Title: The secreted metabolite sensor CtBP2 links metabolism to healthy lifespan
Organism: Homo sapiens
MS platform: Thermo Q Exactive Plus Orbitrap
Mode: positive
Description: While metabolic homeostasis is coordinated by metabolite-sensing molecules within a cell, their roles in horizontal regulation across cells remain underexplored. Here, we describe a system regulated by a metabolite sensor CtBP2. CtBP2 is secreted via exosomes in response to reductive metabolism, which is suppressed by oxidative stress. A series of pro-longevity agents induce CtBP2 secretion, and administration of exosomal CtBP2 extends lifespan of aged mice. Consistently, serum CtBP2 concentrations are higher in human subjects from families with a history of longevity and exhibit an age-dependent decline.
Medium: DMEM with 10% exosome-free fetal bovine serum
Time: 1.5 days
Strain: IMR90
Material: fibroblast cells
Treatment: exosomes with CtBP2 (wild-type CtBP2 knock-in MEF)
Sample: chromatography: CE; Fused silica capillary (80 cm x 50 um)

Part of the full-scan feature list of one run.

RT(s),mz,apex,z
334,175.147,3.5e4,-
334,164.984,3.4e4,-
334,243.108,2.0e4,-
334,152.969,1.4e4,-
334,175.123,1.4e5,1
334,292.197,9.1e4,1
334,175.113,7.6e4,-
334,175.112,4.4e4,-
334,70.065,4.3e4,-
334,180.466,3.6e4,-
334,170.005,3.6e4,-
334,130.097,3.3e4,-
334,116.070,3.1e4,-
334,523.341,3.0e4,-
334,158.092,2.1e4,-
334,130.086,2.1e4,-
334,175.367,1.4e4,-
334,163.976,1.2e4,-
335,177.134,1.2e5,1
335,201.073,8.6e4,2
335,150.058,8.0e4,1
335,161.139,7.5e4,-
335,130.134,6.0e4,1
335,573.255,4.9e4,1
335,147.149,4.5e4,1
335,159.124,4.2e4,-
335,144.113,2.9e4,-
335,175.092,2.8e4,-
335,200.574,2.1e4,2
335,136.061,2.1e4,-
335,80.066,1.9e4,-
335,128.118,1.8e4,-
335,400.141,1.6e4,-
335,335.239,1.2e4,-
335,250.093,1.2e4,-
335,270.119,1.2e4,-
335,123.594,1.1e5,-
335,104.071,6.4e4,-
335,246.181,5.6e4,1
335,248.160,3.4e4,-
335,124.584,2.6e4,-
335,214.118,2.5e4,-
335,252.109,2.4e4,-
335,136.062,1.4e4,-
335,262.223,1.3e4,-
335,260.106,1.3e4,-
335,124.096,1.2e4,-
335,254.124,1.2e4,-
336,163.107,6.1e4,-
336,278.218,1.7e4,-
336,294.213,1.2e4,-
336,175.144,4.1e4,-
336,168.979,3.6e4,-
336,69.113,2.9e4,-
337,137.029,5.1e4,-
337,255.145,4.1e4,1
337,128.076,1.7e4,-
338,276.166,2.9e4,-
339,289.161,3.7e4,1
339,667.086,1.8e4,1
339,69.113,4.2e4,-
340,257.124,6.4e4,1
340,138.089,6.3e4,-
340,229.433,2.2e4,-
340,258.144,1.3e4,-
340,156.042,2.7e4,1
340,194.117,1.7e4,-
340,123.014,1.5e4,-
340,85.026,1.4e4,-
341,137.597,1.3e5,-
341,274.187,3.5e4,1
341,644.010,2.1e4,-
341,151.097,2.0e4,2
341,274.212,1.3e4,-
341,138.099,1.3e4,-
341,229.099,9.8e4,-
341,138.587,1.9e4,-
341,276.166,1.8e4,-
341,113.060,1.3e4,-
341,170.980,1.2e4,-
342,137.029,4.6e4,-
342,270.119,2.2e4,-
342,141.091,1.4e4,-
342,180.979,1.2e4,-
342,275.171,3.8e4,1
342,735.087,2.9e4,-
342,131.104,2.5e4,-
343,118.086,1.2e5,-
343,260.196,5.9e4,1
343,227.125,5.3e4,-
343,116.082,5.1e4,-
343,98.071,3.2e4,-
343,86.096,1.3e4,-
343,100.087,5.7e4,-
343,160.570,5.0e4,-
343,151.768,4.5e4,-
343,83.060,3.7e4,-
343,156.053,3.6e4,-
343,156.082,3.5e4,-
343,273.155,3.3e4,-
343,93.045,1.4e4,-
343,194.032,1.3e4,-
344,156.072,1.1e5,-
344,126.102,8.1e4,-
344,140.082,6.9e4,-
344,158.092,6.9e4,-
344,125.071,5.3e4,-
344,156.081,5.1e4,-
344,151.769,5.0e4,-
344,156.070,4.6e4,-
344,156.071,4.0e4,-
344,142.097,3.7e4,-
344,156.140,3.4e4,-
344,312.142,2.1e4,-
344,156.286,1.7e4,-
344,161.128,1.5e4,-
344,81.044,1.4e4,-
344,109.076,1.2e4,-
344,111.091,1.3e5,-
344,132.958,4.4e4,-
344,119.019,3.8e4,-
344,160.571,2.2e4,-
344,711.075,1.5e4,-
344,165.024,1.4e4,-
344,256.001,1.2e4,-
344,191.972,1.2e4,-
345,112.112,1.2e5,-
345,262.139,4.1e4,-
345,152.092,1.2e4,-
346,124.076,9.9e4,1
346,126.091,7.3e4,1
346,277.165,5.0e4,-
346,108.081,4.9e4,-
346,113.115,3.3e4,-
346,269.160,3.1e4,-
346,279.181,3.1e4,-
346,94.065,2.6e4,-
346,110.096,2.3e4,-
346,173.128,2.2e4,-
346,171.076,2.0e4,-
346,155.081,1.9e4,-
346,252.207,1.8e4,-
346,165.100,1.4e4,-
346,93.057,1.4e4,-
346,127.123,1.3e4,-
346,161.068,1.3e4,-
346,140.764,1.2e4,-
346,157.097,1.2e4,-
346,268.201,1.2e4,-
346,138.581,9.3e4,-
346,116.143,8.1e4,1
346,159.112,7.8e4,1
346,129.576,6.0e4,-
346,147.594,5.7e4,-
346,129.138,3.0e4,-
346,132.138,2.3e4,-
346,171.112,1.9e4,-
346,98.096,1.8e4,-
346,173.092,1.3e4,-
346,144.115,1.2e4,-
347,294.181,3.1e4,-
347,276.155,1.2e5,1
347,148.096,1.6e4,-
348,123.055,3.9e4,-
348,145.107,3.3e4,-
348,764.138,2.3e4,1
349,288.202,6.4e4,1
349,204.134,3.8e4,-
349,131.573,2.9e4,-
349,285.119,4.3e4,-
349,290.145,3.4e4,-
349,143.063,2.3e4,-
350,125.071,8.1e4,1
350,127.086,4.9e4,1
350,284.135,2.3e4,-
350,189.134,1.7e4,-
350,129.102,5.3e4,1
350,138.599,1.3e4,-
350,152.105,1.3e4,-
350,100.112,1.2e4,-
351,304.161,6.1e4,-
351,74.096,5.1e4,-
352,137.029,5.6e4,1
352,152.584,5.5e4,2
352,156.042,2.4e4,-
352,161.597,2.2e4,2
352,151.045,1.9e4,-
352,123.014,1.7e4,-
353,167.013,3.2e4,-
353,350.537,1.5e4,3
355,271.103,7.2e4,1
355,285.119,4.0e4,1
355,312.639,2.5e4,2
355,205.154,5.6e4,-
355,290.145,4.5e4,1
355,145.576,1.5e4,-
356,179.128,8.9e4,2
356,357.249,4.6e4,1
356,102.128,2.6e4,-
356,115.086,1.0e5,1
356,155.592,3.3e4,-
356,310.175,3.1e4,1
357,134.117,4.1e4,-
357,163.595,1.4e4,-
357,106.086,2.1e4,-
357,736.108,1.8e4,-
357,172.120,1.3e4,2
358,185.128,1.1e5,2
358,369.249,3.5e4,1
358,166.600,1.2e4,-
358,88.076,1.5e4,-
359,757.081,1.7e4,1
359,118.086,1.3e5,-
359,727.107,6.0e4,1
359,132.102,3.9e4,-
359,100.112,2.6e4,-
359,223.165,2.0e4,-
360,319.139,4.9e4,1
360,160.073,2.3e4,2
361,87.044,6.3e4,1
361,169.595,1.6e4,2
361,338.181,1.4e4,-
361,725.091,1.2e5,1
361,86.060,1.0e5,-
362,120.102,1.1e5,-
362,87.080,4.0e4,-
363,90.091,1.7e4,-
363,119.019,1.2e4,-
363,156.042,1.2e4,-
363,644.010,2.1e4,1
364,159.113,1.9e4,-
364,113.060,1.2e4,-
364,667.087,2.5e4,1
364,201.112,2.1e4,-
364,407.666,1.6e4,2
364,69.112,1.3e4,-
365,118.086,1.2e5,-
365,400.658,3.7e4,2
365,203.150,2.9e4,-
365,391.283,2.7e4,-
365,122.096,1.8e4,-
365,401.739,1.2e4,-
366,267.441,1.4e4,3
367,206.152,7.2e4,2
367,141.091,1.7e4,-
367,172.071,1.5e4,-
368,118.086,1.1e5,-
368,375.223,2.5e4,1
368,201.608,2.8e4,2
368,256.850,1.8e4,3
368,170.980,1.3e4,-
368,113.060,1.2e4,-
369,174.118,1.5e4,-
369,120.065,1.4e4,-
369,168.077,6.4e4,-
369,118.122,3.2e4,-
369,167.110,1.2e4,-
370,69.113,4.9e4,-
370,77.023,1.8e4,-
370,180.123,1.7e4,-
370,570.804,1.5e4,2
370,456.845,1.4e4,-
370,456.644,1.4e4,-
370,570.554,1.3e4,2
371,119.126,4.2e4,-
371,179.128,1.6e4,2
371,319.161,1.3e4,-
372,129.102,2.9e4,-
372,160.084,2.6e4,-
372,169.086,1.2e4,-
373,153.139,1.3e4,-
373,83.085,2.3e4,-
374,100.112,8.4e4,1
374,382.181,4.0e4,-
374,102.128,2.1e4,-
374,174.118,1.9e4,-
374,141.091,1.4e4,-
374,347.228,1.4e4,-
374,116.107,6.4e4,-
374,168.979,5.2e4,-
374,113.060,1.2e4,-
375,261.155,1.7e4,1
375,170.980,1.2e4,-
375,182.995,1.2e4,-
375,118.086,1.1e5,-
375,118.123,9.9e4,-
375,180.136,1.4e4,2
375,184.618,1.3e4,-
376,191.594,1.3e5,2
376,132.077,8.0e4,-
376,167.013,3.4e4,-
376,132.065,2.6e4,-
376,218.138,1.5e4,-
377,101.060,4.1e4,1
377,127.050,2.9e4,-
377,174.087,1.4e4,-
378,739.107,4.5e4,1
378,100.076,2.4e4,-
378,194.139,2.4e4,2
379,181.987,3.5e4,1
379,180.100,1.2e4,-
380,187.144,2.6e4,2
381,229.129,2.6e4,-
381,148.097,6.3e4,-
381,401.287,2.4e4,-
381,141.066,2.2e4,-
382,201.147,1.3e4,2
382,221.170,7.0e4,2
382,188.115,1.7e4,2
383,396.197,2.8e4,1
383,234.145,1.2e4,-
384,667.087,2.6e4,1
384,194.103,1.4e4,-
385,181.108,4.4e4,2
385,361.207,2.0e4,-
385,195.123,1.8e4,2
385,180.979,1.5e4,-
385,157.086,1.3e4,-
385,177.069,2.9e4,-
386,137.029,4.6e4,1
386,123.014,1.5e4,-
386,156.042,1.5e4,-
386,151.045,1.4e4,-
386,119.019,1.3e4,-
386,164.128,5.1e4,-
386,196.095,2.5e4,2
386,211.610,1.4e4,2
387,122.081,4.6e4,-
387,485.358,3.2e4,1
387,150.112,6.0e4,1
387,444.732,1.7e4,2
387,132.102,1.7e4,-
387,141.091,1.4e4,-
388,206.600,2.8e4,2
388,104.071,2.0e4,-
388,743.102,6.2e4,1
388,144.102,4.2e4,-
388,84.960,2.2e4,-
389,144.063,2.9e4,-
389,265.137,2.5e4,-
389,195.111,2.4e4,2
389,294.860,2.1e4,3
389,216.632,1.9e4,2
389,146.092,1.4e5,1
389,188.115,4.9e4,2
389,139.050,4.8e4,-
389,141.066,1.8e4,-
389,375.223,1.6e4,-
389,138.091,1.5e4,-
390,134.081,2.3e4,-
390,212.618,9.2e4,-
390,235.115,2.6e4,-
390,228.626,1.4e4,-
390,212.121,1.3e4,-
391,131.118,1.0e5,-
391,134.064,6.7e4,-
391,155.043,3.5e4,-
391,243.157,2.6e4,-
391,120.065,2.2e4,-
391,278.098,1.4e4,-
391,276.155,1.3e4,-
391,161.136,5.8e4,-
391,74.565,2.1e4,-
391,273.119,1.9e4,-
391,175.964,1.5e4,-
391,465.230,1.4e4,-
392,280.022,5.0e4,-
392,280.175,2.8e4,-
392,246.133,1.3e4,-
392,232.118,1.2e4,-
392,264.050,1.2e4,-
392,77.036,8.9e4,-
392,276.144,3.6e4,1
392,74.565,3.2e4,-
392,77.557,3.2e4,-
392,250.128,2.2e4,-
392,354.046,1.4e4,-
392,236.149,1.3e4,-
392,479.245,1.3e4,-
392,478.264,1.2e4,-
392,167.092,1.2e4,-
393,175.119,4.7e4,-
393,264.144,2.2e4,1
393,290.159,1.7e4,1
393,262.128,1.5e4,-
393,236.113,1.4e4,-
394,224.128,2.8e4,-
394,77.558,2.4e4,-
394,113.995,2.3e4,-
394,234.133,1.7e4,-
394,98.021,2.0e4,-
395,156.077,5.5e4,1
395,262.139,2.6e4,1
395,484.276,1.5e4,1
396,150.969,6.5e4,-
396,242.642,3.4e4,2
396,77.023,1.6e4,-
397,223.142,3.8e4,2
397,305.124,3.0e4,1
397,104.107,1.9e4,-
